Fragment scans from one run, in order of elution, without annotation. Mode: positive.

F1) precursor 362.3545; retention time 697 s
    93.0716  817
    95.0477  287
    95.0814  585
    96.0451  328
    105.0709  406
    109.0973  827
    110.0597  462
    121.1012  477
    135.1218  444
    140.1050  999
    147.1142  380
    153.1010  291
    156.1455  298
    158.1110  317
    159.1160  451
    166.1252  656
    168.1350  470
    180.1410  697
    238.2181  410
    239.2220  365
    280.2597  317
    292.2611  388
    306.2839  738

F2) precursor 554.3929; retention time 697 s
    133.0905  745
    144.0874  775
    145.0974  999
    177.1091  526
    193.1004  491
    197.1316  502
    268.2623  502
    282.2735  591
    333.1885  680
    333.2983  502
    344.0038  473
    377.2104  497
    378.2160  467
    422.2459  455
    471.3218  514

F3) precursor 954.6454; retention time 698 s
    109.1018  50
    133.1032  31
    149.1276  35
    159.1172  46
    163.0598  34
    173.1326  84
    175.1453  35
    187.1517  43
    243.2104  41
    257.1844  29
    259.2061  83
    261.2212  253
    262.2216  38
    263.2373  39
    278.2170  34
    317.2392  30
    333.2508  46
    335.1968  61
    335.2596  999
    336.2638  227
    337.2720  171
    351.2469  31
    521.4178  31
    595.4659  48
    596.4819  42
    613.4761  111
    614.4827  62
    681.3441  168

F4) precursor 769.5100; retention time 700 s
    184.0716  222
    203.0620  105
    243.0857  82
    257.1862  82
    278.1872  92
    357.2754  91
    368.0546  92
    489.2432  178
    490.2342  101
    491.2660  117
    519.2904  305
    767.4650  999

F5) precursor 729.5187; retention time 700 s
    119.0829  74
    121.1002  38
    131.0841  38
    133.0987  34
    145.0991  60
    147.1124  36
    149.1313  80
    159.0834  51
    173.1328  62
    184.0735  999
    185.0780  109
    215.1786  57
    231.1721  36
    261.2208  44
    275.2068  38
    277.1772  108
    281.1828  38
    295.2015  51
    307.2278  102
    309.2511  89
    335.2228  62
    335.2529  76
    355.2664  53
    387.2539  41
    547.4321  53
    552.4902  40
    587.4721  47
    589.4376  58

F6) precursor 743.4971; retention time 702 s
    95.0513  92
    95.0823  110
    97.0258  142
    121.0998  186
    145.1008  162
    175.1505  92
    184.0736  177
    187.1513  141
    213.1631  120
    215.1781  144
    231.1746  192
    261.2166  110
    295.1567  100
    303.0537  104
    307.2265  322
    333.2446  114
    372.1609  88
    427.1689  87
    469.2819  150
    491.2636  999
    492.2711  258
    493.2769  622
    494.2842  86
    583.4340  98
    601.5013  125
    602.5062  101
    614.4814  94

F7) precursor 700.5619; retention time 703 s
    133.1038  70
    147.1101  43
    149.1254  46
    184.0739  999
    193.1630  38
    212.0468  35
    227.1279  45
    231.2088  111
    236.2395  62
    237.2424  42
    248.2388  901
    249.2392  108
    250.2495  43
    258.2346  43
    262.2523  442
    263.2585  41
    266.2470  151
    267.2497  57
    272.2558  61
    280.2639  48
    281.2710  41
    312.2547  37
    502.4600  150
    503.4767  99
    504.4752  54
    520.4602  83
    521.4778  59
    622.0379  42

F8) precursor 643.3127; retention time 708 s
    184.8862  349
    282.2791  999
    283.2739  345
    318.0497  467

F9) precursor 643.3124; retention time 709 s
    132.9901  833
    247.1323  862
    517.4094  999
    539.2980  823

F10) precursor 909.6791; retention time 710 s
    909.3857  43
    909.4484  38
    909.4943  39
    909.5508  105
    909.6481  999

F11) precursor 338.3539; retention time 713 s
    93.0686  412
    95.0855  647
    96.0836  195
    97.0637  651
    97.0999  787
    100.0747  670
    107.0850  885
    109.1007  748
    111.0801  806
    111.1162  414
    114.0901  829
    121.1011  999
    123.1164  222
    125.0953  586
    128.1073  345
    135.1171  938
    139.1115  527
    142.1240  299
    149.1331  915
    153.1262  278
    163.1486  435
    177.1637  256
    184.1698  249
    191.1813  220
    195.1740  195
    296.3312  523
    303.3051  486
    321.3163  490

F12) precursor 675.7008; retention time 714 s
    95.0825  24
    97.1006  35
    109.1000  45
    111.1159  32
    114.0896  39
    121.1001  28
    128.1068  36
    135.1174  67
    142.1218  36
    149.1322  77
    156.1374  34
    163.1484  37
    177.1622  30
    184.1695  47
    198.1875  34
    212.2015  35
    226.2169  40
    240.2325  42
    254.2490  36
    268.2616  29
    282.2796  27
    303.3044  144
    304.3077  44
    321.3159  275
    322.3176  70
    338.3414  999
    339.3457  207
    340.3502  25

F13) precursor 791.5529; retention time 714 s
    184.0766  261
    273.0923  243
    293.2130  258
    313.2661  274
    315.2856  249
    317.2156  486
    335.2494  261
    346.2419  264
    497.3069  999
    498.2977  307
    535.2849  646
    621.3075  403
    679.4313  455
    789.5186  329

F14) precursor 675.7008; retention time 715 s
    97.0998  36
    109.1006  42
    111.0798  36
    111.1160  46
    114.0905  53
    121.1004  49
    125.0966  28
    128.1056  38
    135.1168  75
    139.1105  38
    142.1221  44
    149.1318  60
    156.1376  44
    163.1487  44
    170.1535  33
    177.1636  30
    184.1698  41
    198.1854  40
    212.2009  44
    226.2171  39
    240.2315  33
    254.2469  38
    303.3057  198
    304.3095  52
    321.3164  315
    322.3194  73
    338.3424  999
    339.3463  242

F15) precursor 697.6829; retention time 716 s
    148.1175  29
    260.2347  78
    261.2452  61
    273.1129  26
    360.2596  35
    360.3210  999
    361.3245  336
    362.3223  27
    597.4770  24

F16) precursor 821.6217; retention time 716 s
    184.0736  560
    305.9833  999
    483.3444  729
    561.5014  574

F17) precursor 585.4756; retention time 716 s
    107.0845  379
    109.1003  598
    119.0833  413
    121.1009  545
    133.1006  647
    135.1160  708
    145.1008  624
    147.1154  830
    149.1318  476
    159.1173  867
    161.1306  477
    171.1149  504
    173.1322  660
    185.1317  390
    187.1473  540
    189.1608  417
    201.1629  388
    213.1653  647
    215.1808  574
    231.1763  421
    259.2038  405
    261.2218  518
    307.2262  802
    309.2450  382
    335.2591  999
    493.4035  363
    558.0131  414
    567.4412  809

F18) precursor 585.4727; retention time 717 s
    95.0853  493
    107.0845  466
    109.1003  689
    119.0846  510
    121.1000  700
    123.1151  465
    133.1003  999
    135.1151  740
    145.0999  759
    147.1167  986
    149.1320  657
    159.1166  518
    161.1322  481
    171.1173  387
    173.1328  759
    175.1468  393
    187.1486  489
    189.1635  394
    201.1628  463
    213.1629  463
    215.1797  592
    233.1914  392
    259.2067  469
    261.2206  664
    307.2265  816
    335.2589  706
    493.4012  545
    567.4408  760

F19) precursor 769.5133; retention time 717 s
    121.1000  24
    127.0388  25
    185.0420  26
    243.0839  33
    307.2279  96
    308.2323  25
    335.2567  35
    469.2805  52
    491.2612  999
    492.2651  288
    493.2668  53
    519.2929  484
    520.2970  133
    521.2993  23

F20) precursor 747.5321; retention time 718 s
    93.0689  96
    109.1002  127
    119.0845  93
    121.1001  181
    131.0850  106
    133.1012  178
    135.1150  156
    145.0991  145
    147.1168  182
    149.1330  114
    159.1141  129
    161.1322  102
    163.1469  94
    171.1167  112
    173.1318  100
    215.1791  197
    231.1732  94
    233.1896  139
    259.2059  124
    261.2205  204
    307.2256  999
    308.2291  193
    333.2452  91
    335.2586  693
    336.2637  145
    567.4461  93
    585.4528  250
    586.4541  137

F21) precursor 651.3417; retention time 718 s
    459.2148  80
    460.2262  31
    473.2336  67
    474.2344  38
    485.2296  36
    486.2058  31
    503.2421  45
    504.2012  24
    531.2493  25
    532.2355  26
    545.2560  33
    549.2836  78
    559.2709  999
    560.2734  383
    561.2783  86
    573.2492  22
    577.2784  92
    578.2791  34
    587.2668  244
    588.2684  114
    591.2968  54
    592.2944  24
    619.2914  622
    620.2968  293
    621.2981  75

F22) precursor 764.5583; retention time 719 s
    109.1000  136
    121.1011  120
    133.1023  72
    135.1181  142
    147.1160  52
    149.1333  122
    159.1151  58
    161.1342  71
    173.1343  80
    184.0725  156
    185.1318  57
    203.1754  60
    213.1660  94
    215.1792  223
    233.1918  131
    243.2047  63
    261.2223  138
    307.2255  999
    308.2261  222
    335.2578  787
    336.2631  280
    337.2720  76
    491.2610  146
    519.3000  75
    553.2686  53
    567.4346  190
    585.4552  79
    653.4643  106

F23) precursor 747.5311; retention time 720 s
    105.0685  75
    107.0849  75
    109.0999  118
    121.1001  179
    131.0844  80
    133.1018  120
    135.1160  179
    145.1003  124
    147.1166  188
    149.1317  147
    159.1170  136
    161.1319  74
    173.1323  145
    185.1326  77
    187.1479  79
    215.1790  175
    233.1897  175
    259.2050  74
    261.2202  198
    307.2263  999
    308.2303  196
    335.2575  656
    336.2621  154
    337.2726  75
    369.2421  74
    567.4437  86
    585.4495  214
    586.4534  73

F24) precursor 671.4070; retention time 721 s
    286.0271  190
    288.0230  57
    308.2946  999
    309.2992  149
    310.3045  50
    318.0563  88
    319.0527  23
    320.0483  37
    333.2024  82
    335.2182  59
    336.2167  26
    337.2712  24
    346.0790  42
    348.0810  39
    364.0953  110
    365.0993  35
    389.2370  57
    391.2469  39
    407.1418  38
    542.2310  25
    583.3784  22
    641.2653  22
    642.2895  23
    643.3047  34
    669.4700  306

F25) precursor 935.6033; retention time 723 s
    119.0843  49
    313.2696  49
    335.2598  41
    491.2629  98
    519.2847  82
    657.3452  72
    681.3484  74
    769.4848  999
    770.4982  303
    933.1948  79

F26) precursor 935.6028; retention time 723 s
    311.2654  96
    312.2732  56
    317.0953  56
    347.0898  54
    491.2542  133
    492.2764  63
    519.3102  59
    657.3412  279
    658.3463  75
    659.3589  114
    681.3499  233
    682.3456  155
    769.3464  80
    769.3966  97
    769.4811  999
    770.4825  402
    771.5233  60
    773.5219  146
    774.5465  66
    933.5656  68

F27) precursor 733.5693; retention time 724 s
    134.1086  165
    137.0940  152
    149.1283  160
    150.1275  119
    158.0808  211
    163.1121  135
    173.1317  168
    184.0739  999
    189.1629  215
    201.1635  140
    203.1345  137
    215.1763  165
    227.1785  144
    247.2456  159
    271.2050  180
    278.1728  155
    304.2394  136
    304.2630  330
    311.2610  164
    321.2538  222
    322.2040  131
    332.2211  153
    335.2640  148
    339.2703  366
    414.2930  505
    415.2979  246
    619.4636  156
    623.4340  251

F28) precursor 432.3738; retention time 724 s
    95.0846  32
    121.0633  26
    135.0789  31
    151.0743  393
    152.0814  99
    163.0731  30
    163.1104  23
    164.0832  297
    165.0906  28
    173.0941  28
    175.0765  34
    176.0816  28
    177.0824  20
    189.0905  151
    190.0953  33
    191.1061  999
    192.1088  105
    203.1069  44
    205.1230  107
    219.1386  22

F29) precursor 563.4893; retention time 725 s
    93.0694  183
    95.0832  106
    107.0861  95
    109.1002  97
    119.0834  76
    121.0994  191
    131.0839  95
    133.1012  142
    135.1167  260
    145.0997  93
    147.1131  94
    149.1327  215
    159.1183  84
    173.1378  92
    177.1262  80
    189.1643  97
    205.1625  96
    205.1947  106
    215.1791  594
    216.1835  156
    233.1904  550
    234.1962  102
    257.2478  161
    307.2276  639
    308.2269  88
    313.2743  999
    314.2755  355
    545.4594  101

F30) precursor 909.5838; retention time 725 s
    159.1142  71
    234.1970  98
    307.2242  94
    335.2594  78
    491.2624  108
    492.2626  130
    497.3091  84
    653.3137  999
    654.3137  227
    659.2932  65
    659.3678  332
    660.3715  248
    747.5079  229
    748.5025  105
    749.4977  67
    769.4835  550
    770.4814  249
    771.4905  103
    894.5636  65

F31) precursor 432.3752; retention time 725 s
    123.0798  20
    135.0797  64
    151.0754  270
    152.0817  96
    163.1125  27
    164.0821  249
    165.0869  35
    173.0954  47
    175.0778  21
    176.0808  21
    177.0902  43
    189.0910  170
    191.1060  999
    192.1106  135
    203.1085  35
    205.1224  60
    295.3024  24

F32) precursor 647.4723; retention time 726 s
    107.0862  63
    184.0485  31
    207.1389  60
    230.1382  42
    278.1825  31
    313.2738  115
    314.2677  32
    335.1837  999
    336.1883  122
    391.1587  36
    391.2111  678
    392.2047  156
    519.4033  84
    645.4872  68
    645.5448  34

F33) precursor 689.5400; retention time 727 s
    93.0710  613
    175.1541  689
    239.1883  643
    301.2015  999
    319.1264  689
    326.3157  605
    337.2484  696
    447.2801  628
    687.5150  658

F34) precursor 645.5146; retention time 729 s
    89.0617  297
    151.1128  326
    177.1585  304
    199.1577  283
    233.1947  308
    281.1743  394
    335.1866  655
    389.2545  329
    517.3826  559
    519.4001  960
    563.8686  290
    643.4510  999

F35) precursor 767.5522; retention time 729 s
    95.0870  206
    133.0972  100
    135.1190  96
    173.1290  132
    179.1405  202
    184.0742  329
    219.1747  524
    234.1948  95
    239.2368  135
    257.1901  164
    261.2197  117
    275.1963  664
    276.2043  142
    307.2240  130
    313.2283  100
    313.2736  794
    314.2762  317
    335.2654  143
    349.2379  338
    350.2375  112
    491.2601  999
    492.2519  137
    519.2936  414
    587.4647  852
    588.4698  324
    617.4423  101
    653.4751  259
    654.4849  97

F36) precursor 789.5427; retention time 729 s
    86.0960  222
    133.1009  231
    159.0934  201
    173.1323  167
    184.0761  999
    185.0734  164
    275.1880  220
    315.1884  406
    337.2836  190
    486.2615  229
    497.3035  399
    498.3065  367
    533.2728  589
    534.2855  201
    787.4329  254
    787.5227  175

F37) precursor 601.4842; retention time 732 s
    83.0555  735
    109.0979  931
    116.0838  709
    138.1312  692
    185.1295  786
    191.1404  735
    415.1131  675
    599.4115  999

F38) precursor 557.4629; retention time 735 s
    165.0932  971
    184.8882  999
    197.1424  719

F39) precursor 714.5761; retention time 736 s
    233.2274  36
    245.2288  34
    250.2525  98
    262.2529  999
    263.2558  192
    264.2601  23
    272.2593  67
    280.2634  120
    281.2679  23
    504.4814  35
    516.4796  131
    517.4835  44
    518.4917  45
    534.4882  77
    535.4920  33
    696.5438  28

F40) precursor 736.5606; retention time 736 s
    164.9243  211
    177.1256  211
    282.2766  453
    293.1760  219
    300.2889  268
    304.2605  573
    334.1415  213
    342.2770  221
    359.2608  323
    360.2934  229
    397.2587  216
    472.6714  219
    482.3118  445
    518.4938  211
    554.5076  999
    556.4708  291
    574.4353  239
    587.4521  200
    616.5009  242
    623.4176  307
    624.4255  297
    625.4349  245
    627.4598  843

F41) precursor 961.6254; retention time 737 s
    125.0832  143
    681.3487  999
    682.3606  247
    683.3627  747
    684.3697  225
    736.3074  134
    736.4371  172
    736.5442  256
    737.5330  352

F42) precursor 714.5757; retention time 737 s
    233.2269  42
    245.2264  39
    250.2527  102
    251.2573  21
    262.2529  999
    263.2564  182
    264.2619  22
    272.2585  50
    280.2635  122
    281.2661  23
    504.4768  39
    516.4764  129
    517.4806  50
    518.4923  39
    534.4870  97
    535.4904  34
    696.5367  26

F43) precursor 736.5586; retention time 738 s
    482.3052  999
    574.4873  431

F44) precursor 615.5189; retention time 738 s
    95.0836  312
    107.0852  299
    109.0999  481
    119.0844  315
    121.1019  208
    123.1143  195
    133.1005  248
    135.1161  346
    145.1009  266
    147.1163  238
    149.1320  365
    159.1166  419
    163.1466  305
    173.1306  319
    175.1470  323
    201.1665  206
    243.2085  294
    261.2196  776
    263.2337  279
    275.2353  193
    335.2550  751
    337.2730  999
    339.2944  204
    357.3141  196
    523.4507  341
    541.4631  374
    597.4905  520
    598.4908  210

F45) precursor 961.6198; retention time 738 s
    335.2524  73
    337.2754  104
    365.1083  88
    681.3435  731
    682.3443  287
    683.3582  999
    684.3550  272
    736.5412  95
    737.5390  80
    799.5233  238
    800.5358  134

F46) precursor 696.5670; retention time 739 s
    149.1323  21
    233.2265  33
    245.2238  35
    247.2357  21
    250.2534  115
    254.2476  21
    262.2527  999
    263.2564  179
    264.2667  26
    272.2572  23
    280.2628  79
    281.2665  29
    504.4830  20
    516.4741  124
    517.4785  48
    518.4957  59
    519.4969  23
    534.4891  26
    622.0242  34

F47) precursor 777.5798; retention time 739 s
    95.0854  105
    105.0678  124
    107.0883  182
    109.1012  188
    119.0867  104
    135.1150  195
    147.1198  119
    159.1164  104
    163.1471  98
    165.0895  140
    175.1435  118
    184.0732  195
    245.2266  107
    259.2070  145
    261.2195  367
    262.2336  133
    263.2416  153
    319.2342  102
    335.2597  898
    336.2701  190
    337.2715  999
    338.2728  250
    339.2837  126
    371.2564  118
    597.4919  142
    615.4999  240
    616.5078  114
    667.4526  108

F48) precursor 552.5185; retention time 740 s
    109.1012  92
    119.0839  142
    121.1003  90
    122.0956  60
    131.0856  99
    133.0978  119
    135.1151  95
    145.1025  158
    147.1150  71
    157.1024  76
    159.1158  124
    171.1174  135
    173.1308  81
    175.1487  104
    186.1366  57
    187.1450  122
    201.1661  76
    211.1489  56
    213.1623  60
    221.1353  55
    233.2260  57
    245.2232  61
    250.2551  199
    262.2546  999
    263.2553  266
    280.2609  90
    516.4869  80
    550.6400  78

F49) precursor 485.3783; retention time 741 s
    123.1198  261
    228.2349  652
    255.2313  414
    283.2574  999

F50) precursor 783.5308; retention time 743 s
    124.9977  45
    184.0726  999
    185.0744  42
    203.0503  26
    210.2201  72
    266.2812  32
    505.2782  89
    506.2826  37
    519.2997  181
    520.2959  24
    668.4587  22

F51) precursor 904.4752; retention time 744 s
    283.0168  42
    473.1381  54
    574.4827  48
    733.5889  44
    736.5322  999
    737.4587  42
    737.5326  542
    738.5511  150

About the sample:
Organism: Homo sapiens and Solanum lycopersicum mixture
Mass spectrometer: maXis
Serum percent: 0
Material: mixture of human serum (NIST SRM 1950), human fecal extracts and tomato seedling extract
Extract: 70/30 methanol/water, SPE Oasis HLB
Dataset: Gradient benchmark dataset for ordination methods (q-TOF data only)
